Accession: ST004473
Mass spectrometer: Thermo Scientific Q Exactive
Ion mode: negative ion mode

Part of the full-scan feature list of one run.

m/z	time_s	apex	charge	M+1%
94.952	303	4.7e4	-	-
129.010	303	3.8e4	-	-
118.918	304	5.1e4	-	-
147.023	304	4.0e4	-	-
179.038	305	7.0e5	-	-
154.940	305	7.7e4	-	-
146.909	305	4.1e4	-	-
151.040	306	1.4e5	-	-
225.911	307	7.0e4	-	-
151.040	309	1.2e5	-	-
118.994	309	4.0e4	-	-
263.046	310	4.0e4	-	-
140.965	310	9.1e4	-	-
94.952	310	6.9e4	-	-
172.974	310	4.1e4	-	-
246.898	311	6.1e4	-	-
683.584	312	7.0e4	-	-
154.942	312	4.6e4	-	-
151.040	313	1.3e5	-	-
141.070	313	1.1e5	-	-
147.022	313	3.9e4	-	-
179.038	313	6.7e5	-	-
140.963	314	1.1e5	-	-
94.951	314	8.1e4	-	-
154.940	314	7.8e4	-	-
129.009	314	5.7e4	-	-
172.972	314	4.7e4	-	-
168.030	315	4.7e4	-	-
129.104	315	4.5e4	-	-
141.072	315	8.1e4	-	-
95.011	315	6.3e4	-	-
155.065	315	6.2e4	-	-
118.994	315	4.4e4	-	-
211.059	316	4.7e4	-	-
86.025	317	9.9e4	-	-
122.025	318	9.9e4	-	-
180.926	319	1.2e5	-	-
151.040	319	1.3e5	-	-
140.964	320	1.2e5	-	-
94.951	320	8.5e4	-	-
154.940	320	8.1e4	-	-
129.009	320	5.5e4	-	-
118.993	320	4.6e4	-	-
179.038	320	6.6e5	-	-
172.973	320	4.8e4	-	-
151.040	321	1.3e5	-	-
141.072	322	9.9e4	-	-
95.011	322	7.3e4	-	-
106.041	322	3.7e5	-	-
120.017	323	7.5e4	-	-
147.023	323	4.0e4	-	-
179.038	324	7.0e5	-	-
243.899	326	6.1e4	-	-
121.014	326	4.8e4	-	-
151.040	326	1.4e5	-	-
154.940	326	8.3e4	-	-
231.944	328	4.3e4	-	-
167.032	328	5.5e4	-	-
308.002	329	1.9e5	-	-
94.951	329	8.5e4	-	-
146.909	329	4.2e4	-	-
95.011	330	7.6e4	-	-
155.065	330	7.4e4	-	-
140.965	330	1.0e5	-	-
147.023	331	3.8e4	-	-
151.040	331	1.3e5	-	-
186.958	333	5.5e4	-	-
142.012	333	3.9e4	-	-
459.327	333	4.1e4	-	-
158.956	335	5.1e4	-	-
94.952	337	7.6e4	-	-
182.989	337	1.2e5	-	-
119.077	338	4.7e4	-	-
155.027	338	7.2e4	-	-
151.040	340	1.3e5	-	-
140.964	340	1.2e5	-	-
151.040	341	1.2e5	-	-
292.923	341	4.4e4	-	-
117.004	341	4.9e4	-	-
151.040	342	1.3e5	-	-
80.012	345	4.0e4	-	-
154.941	346	7.9e4	-	-
118.994	346	5.3e4	-	-
129.103	347	4.6e4	-	-
119.077	347	4.4e4	-	-
95.011	347	7.9e4	-	-
134.973	348	2.5e5	-	-
129.009	348	4.5e4	-	-
201.020	349	6.6e4	-	-
337.311	349	6.4e4	-	-
248.080	349	5.1e4	-	-
173.957	350	4.9e4	-	-
148.970	350	4.5e4	-	-
151.040	351	1.4e5	-	-
147.023	354	3.8e4	-	-
159.009	355	7.5e4	-	-
267.233	355	5.7e4	-	-
154.942	355	7.4e4	-	-
257.240	355	4.0e4	-	-
151.040	356	1.2e5	-	-
